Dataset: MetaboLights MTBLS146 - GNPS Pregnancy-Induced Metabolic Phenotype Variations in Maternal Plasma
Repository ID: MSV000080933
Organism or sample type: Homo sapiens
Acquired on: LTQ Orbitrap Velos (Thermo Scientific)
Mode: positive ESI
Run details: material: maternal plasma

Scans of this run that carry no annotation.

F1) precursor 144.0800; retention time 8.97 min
127.077   100; 112.113   54; 84.059   14; 126.042   13; 116.137   10; 117.139   9; 101.062   5; 102.073   4; 85.053   3; 113.004   3

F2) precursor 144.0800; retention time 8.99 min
127.062   100; 112.082   41; 99.054   32; 98.108   24; 115.009   6; 101.111   5; 109.118   2; 100.071   2

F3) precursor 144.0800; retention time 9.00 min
127.088   100; 112.112   44; 98.102   25; 84.121   20; 126.073   19; 116.130   10; 101.021   9; 88.097   8; 102.106   8; 117.140   6

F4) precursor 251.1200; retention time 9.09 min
223.039   100; 219.018   23; 233.143   16; 204.938   9; 191.010   7; 207.087   5; 209.142   4; 206.227   3; 237.014   3; 215.208   3

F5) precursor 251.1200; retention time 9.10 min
223.002   100; 218.990   21; 233.153   14; 204.998   10; 208.914   7; 207.132   6; 190.986   5; 206.130   4; 237.067   3; 193.244   3

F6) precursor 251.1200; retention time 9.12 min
223.051   100; 219.040   21; 233.231   17; 205.057   10; 191.098   6; 207.069   4; 209.140   4; 237.032   4; 193.245   3; 194.166   2

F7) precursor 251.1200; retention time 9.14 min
222.955   100; 219.006   20; 233.158   12; 204.927   10; 190.911   6; 207.103   5; 193.161   4; 237.032   3; 215.265   3; 209.049   3

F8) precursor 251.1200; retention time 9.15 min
223.008   100; 218.979   21; 233.167   11; 205.039   9; 207.064   6; 191.009   5; 209.012   5; 237.081   3; 221.141   2

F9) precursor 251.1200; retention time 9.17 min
223.054   100; 219.016   17; 233.152   13; 205.025   9; 207.075   5; 191.102   4; 209.032   3; 193.135   2

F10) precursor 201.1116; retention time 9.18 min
183.116   100; 129.063   84; 111.076   29; 169.097   8; 147.086   7; 173.161   6; 155.004   6; 145.172   5; 128.166   4; 159.178   3

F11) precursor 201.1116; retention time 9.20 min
183.128   100; 129.117   88; 111.092   26; 169.132   7; 147.041   6; 155.055   4; 171.075   3; 101.127   3; 165.101   3; 157.111   3

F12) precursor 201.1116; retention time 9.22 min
183.063   100; 129.094   95; 111.064   27; 145.160   8; 147.027   6; 169.101   6; 155.021   5; 173.070   5; 159.166   4; 101.073   4

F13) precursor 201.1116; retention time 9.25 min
183.133   100; 129.082   77; 111.073   24; 145.157   10; 169.087   7; 128.162   7; 147.061   6; 155.131   5; 157.048   4; 171.045   3

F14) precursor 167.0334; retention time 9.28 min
127.058   100; 135.000   79; 139.069   74; 149.113   29; 120.147   13; 121.156   12; 137.141   6; 123.103   5; 81.107   5; 97.098   3

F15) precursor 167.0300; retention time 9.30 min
127.018   100; 134.947   85; 139.036   68; 149.067   37; 121.127   13; 120.114   13; 137.067   6; 123.099   5; 105.048   5; 124.995   5

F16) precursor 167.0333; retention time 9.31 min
127.011   100; 135.013   72; 139.071   68; 149.037   32; 120.105   8; 137.090   8; 105.052   6; 125.153   5; 97.070   4; 95.073   3

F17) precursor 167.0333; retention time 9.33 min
127.036   100; 135.007   91; 139.059   80; 149.109   40; 121.139   13; 120.105   12; 137.099   6; 105.102   6; 79.103   6; 111.106   4

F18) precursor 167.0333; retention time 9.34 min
127.010   100; 134.944   80; 139.052   73; 149.125   42; 121.086   13; 120.066   10; 137.006   8; 107.143   6; 123.140   4; 125.046   4

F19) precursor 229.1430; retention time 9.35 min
211.126   100; 147.049   40; 129.102   35; 200.995   12; 193.170   11; 196.995   6; 111.077   6; 141.118   4; 183.111   3; 185.028   2

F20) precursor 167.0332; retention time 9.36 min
126.967   100; 139.038   73; 134.951   72; 149.024   37; 121.137   11; 120.103   9; 137.030   7; 105.072   7; 79.115   5; 107.135   5

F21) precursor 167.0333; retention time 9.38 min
127.065   100; 139.041   65; 135.003   50; 149.079   35; 120.141   8; 137.008   8; 105.086   7; 107.129   7; 95.118   4; 123.071   4

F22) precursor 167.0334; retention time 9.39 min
127.020   100; 139.045   69; 134.966   62; 149.065   47; 121.097   15; 137.054   11; 105.109   9; 81.041   7; 79.034   7; 123.054   6

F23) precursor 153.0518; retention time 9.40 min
121.077   100; 135.100   78; 125.076   46; 111.120   23; 107.092   16; 93.100   12; 138.967   11; 109.140   8; 97.105   6; 123.002   3

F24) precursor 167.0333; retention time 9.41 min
127.004   100; 139.017   67; 134.979   65; 149.055   60; 121.144   21; 120.107   15; 137.077   14; 105.134   12; 125.101   8; 123.106   7

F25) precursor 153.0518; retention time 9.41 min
121.028   100; 135.061   83; 125.063   49; 107.148   19; 111.100   18; 109.103   9; 138.862   9; 136.101   6; 83.072   6; 95.055   5

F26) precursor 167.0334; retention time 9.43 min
127.041   100; 134.984   73; 139.043   70; 149.058   61; 121.122   23; 137.012   20; 120.079   14; 105.103   13; 125.154   11; 107.111   11

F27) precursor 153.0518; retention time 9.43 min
121.045   100; 135.041   86; 125.079   37; 111.090   17; 93.098   12; 107.071   10; 139.123   8; 95.122   6; 97.127   4; 122.944   4

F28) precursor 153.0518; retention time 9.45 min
121.083   100; 135.063   71; 125.100   43; 111.123   16; 107.106   13; 93.116   12; 139.074   8; 109.120   7; 136.148   5; 95.119   4

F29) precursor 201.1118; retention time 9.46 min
183.100   100; 129.047   90; 111.084   28; 169.016   9; 147.114   9; 155.054   6; 173.115   3; 101.068   3; 171.085   3; 186.141   3

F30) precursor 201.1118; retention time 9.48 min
183.109   100; 129.037   73; 111.078   25; 169.045   8; 147.101   6; 155.030   5; 173.101   4; 171.021   3; 153.125   3; 157.033   2

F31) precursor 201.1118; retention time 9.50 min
183.083   100; 129.050   87; 111.055   26; 169.035   11; 147.066   7; 155.024   6; 101.136   4; 183.855   4; 173.095   4; 171.031   3

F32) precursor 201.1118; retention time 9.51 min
183.098   100; 129.099   84; 111.089   25; 168.995   8; 147.046   6; 155.013   5; 101.117   4; 173.131   4; 159.105   3; 157.040   3

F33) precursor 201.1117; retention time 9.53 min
183.106   100; 129.063   89; 111.078   27; 169.026   10; 147.086   7; 101.105   5; 144.165   3; 157.129   3; 155.026   3; 171.004   3

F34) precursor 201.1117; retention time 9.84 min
183.073   100; 129.060   93; 111.058   25; 169.036   10; 147.064   6; 173.178   6; 101.098   5; 157.043   4; 155.035   4; 171.055   3

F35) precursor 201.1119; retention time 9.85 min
183.059   100; 129.039   91; 111.069   29; 169.002   9; 147.071   7; 173.045   6; 101.108   5; 155.060   4; 171.006   3; 157.017   3

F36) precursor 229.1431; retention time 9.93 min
211.170   100; 147.069   42; 129.101   36; 201.054   12; 193.138   12; 197.102   8; 111.123   8; 141.134   6; 183.107   6; 185.078   5

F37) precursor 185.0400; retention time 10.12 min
139.054   100; 167.060   51; 125.070   11; 153.057   2; 143.077   2

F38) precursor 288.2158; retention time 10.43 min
229.167   100; 85.058   36; 127.135   18; 144.155   3

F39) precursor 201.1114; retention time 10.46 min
183.078   100; 129.078   82; 111.085   24; 173.084   7; 147.040   6; 169.118   6; 159.116   3; 165.091   3; 170.894   3; 155.097   3

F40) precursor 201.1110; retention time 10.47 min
183.079   100; 129.044   83; 111.048   24; 173.076   9; 169.132   7; 147.154   6; 101.129   4; 157.069   3; 171.055   3; 174.057   3

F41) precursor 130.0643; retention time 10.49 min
84.076   100; 87.025   19; 85.945   11; 98.090   9; 85.070   7; 72.074   2

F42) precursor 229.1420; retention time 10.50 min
211.156   100; 147.058   48; 129.102   37; 193.115   11; 197.157   7; 187.127   7; 141.178   5; 212.144   5; 85.105   4; 173.059   4

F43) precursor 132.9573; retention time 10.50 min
105.080   100; 89.019   78; 101.055   65; 87.117   11; 91.110   8; 90.053   2; 119.115   2

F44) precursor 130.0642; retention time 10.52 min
84.090   100; 86.993   33; 102.102   25; 112.063   23; 86.054   12; 91.064   4; 101.067   2

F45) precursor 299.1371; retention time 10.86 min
271.219   100; 284.171   27; 240.188   22; 257.210   20; 255.218   19; 282.186   18; 239.188   18; 254.185   16; 226.128   13; 272.184   13

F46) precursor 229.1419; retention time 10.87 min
211.165   100; 147.054   41; 129.101   34; 187.091   13; 193.153   11; 197.179   8; 201.109   7; 212.192   6; 111.141   6; 194.221   5

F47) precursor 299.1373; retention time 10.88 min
271.238   100; 284.201   29; 240.203   21; 282.219   19; 255.242   17; 239.164   16; 257.218   16; 254.213   16; 281.286   15; 226.183   12

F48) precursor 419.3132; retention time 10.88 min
275.195   100; 293.299   41; 401.392   23; 149.033   20; 391.222   9; 387.401   6; 266.313   6; 402.326   6; 404.339   5; 374.325   4

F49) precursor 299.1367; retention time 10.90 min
271.240   100; 284.186   28; 240.196   22; 239.172   20; 257.202   18; 255.218   18; 282.207   16; 254.203   16; 281.249   15; 226.164   13

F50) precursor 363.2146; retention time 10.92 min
327.314   100; 309.281   61; 345.339   55; 267.268   29; 297.312   23; 291.290   19; 281.279   16; 269.276   15; 121.121   12; 279.256   9

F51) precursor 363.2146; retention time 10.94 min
327.288   100; 309.253   58; 345.268   54; 267.250   28; 297.281   22; 291.265   17; 269.249   17; 281.222   16; 121.113   11; 251.209   8

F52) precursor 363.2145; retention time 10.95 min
327.301   100; 309.285   64; 345.313   58; 267.274   28; 297.267   21; 291.263   19; 281.215   17; 269.229   15; 121.106   13; 251.208   8

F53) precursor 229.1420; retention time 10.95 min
211.069   100; 147.049   46; 129.103   41; 193.104   14; 187.186   11; 201.108   9; 111.085   8; 212.152   7; 197.146   6; 194.209   5

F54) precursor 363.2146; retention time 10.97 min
327.320   100; 309.300   62; 345.299   59; 267.228   30; 297.283   21; 291.281   18; 281.254   17; 269.328   16; 121.119   10; 249.224   8

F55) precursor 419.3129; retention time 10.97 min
275.173   100; 293.244   40; 127.111   34; 401.417   25; 149.019   20; 391.234   14; 402.265   8; 387.341   5; 266.248   5; 383.421   4

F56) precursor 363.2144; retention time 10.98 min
327.314   100; 309.287   62; 345.314   57; 267.284   27; 297.307   22; 291.280   16; 281.272   16; 269.297   15; 121.117   12; 279.303   9

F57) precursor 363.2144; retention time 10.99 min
327.305   100; 309.312   67; 345.328   60; 267.275   32; 297.265   23; 291.287   20; 269.288   16; 281.253   16; 121.128   12; 241.247   10

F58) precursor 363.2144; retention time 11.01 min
327.309   100; 309.311   63; 345.331   55; 267.240   28; 297.293   21; 281.255   17; 291.267   16; 269.253   14; 121.114   11; 279.266   9

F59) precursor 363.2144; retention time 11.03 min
327.285   100; 309.266   59; 345.286   58; 267.218   28; 297.241   22; 291.266   19; 269.234   16; 281.212   15; 121.098   12; 241.196   9

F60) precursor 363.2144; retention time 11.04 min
327.302   100; 309.288   58; 345.352   54; 267.276   26; 297.297   20; 291.293   18; 281.258   15; 269.301   13; 121.126   10; 249.255   9
